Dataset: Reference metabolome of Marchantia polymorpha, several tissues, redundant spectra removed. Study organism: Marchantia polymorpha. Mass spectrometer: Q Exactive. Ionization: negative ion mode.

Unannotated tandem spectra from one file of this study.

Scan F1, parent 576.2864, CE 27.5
59.0123:123 78.9576:398 168.0418:54 224.0690:166 257.2287:103 277.2173:254 301.2173:613 502.2937:134 526.2943:999 527.2994:50

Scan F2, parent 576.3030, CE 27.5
61.9869:999 277.2175:31 278.2207:39 279.2236:31

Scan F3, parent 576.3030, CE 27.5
61.9869:999

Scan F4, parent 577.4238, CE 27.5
277.2173:999 278.2207:21 577.4244:446

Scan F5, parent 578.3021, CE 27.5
59.0124:96 78.9576:123 168.0418:46 242.0799:55 259.2434:66 279.2332:354 303.2329:999 304.2368:33 504.3101:145 528.3096:489

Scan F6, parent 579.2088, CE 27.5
57.0332:257 99.0437:222 101.0230:73 121.0282:358 122.0361:96 125.0231:141 258.0897:107 272.1056:69 273.1134:999 417.1560:57

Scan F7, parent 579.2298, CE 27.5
57.0331:33 60.9917:120 88.9866:999 99.0437:31 101.0231:24 125.0233:20 435.0862:43 489.2350:32

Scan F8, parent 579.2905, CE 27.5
115.0865:107 127.0503:120 130.0862:495 157.1335:174 181.0613:116 201.1238:487 227.1037:106 355.1626:400 481.2428:266 579.2902:999

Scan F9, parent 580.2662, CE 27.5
59.0124:80 61.9869:430 78.9576:504 127.1151:44 140.0107:135 196.0372:218 257.2266:101 301.2177:724 472.9457:49 498.2633:999

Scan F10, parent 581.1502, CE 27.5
356.0371:68 423.1610:59 431.0963:91 459.0923:32 460.0996:219 461.1069:74 479.1192:123 492.0909:137 521.1286:999 522.1296:51

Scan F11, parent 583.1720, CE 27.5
86.0232:109 120.0112:86 127.0865:99 128.0341:999 171.0766:362 231.0443:97 249.0550:946 271.1089:275 315.0992:100 349.0868:174

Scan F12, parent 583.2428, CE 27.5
78.9577:38 79.9560:25 96.9587:999
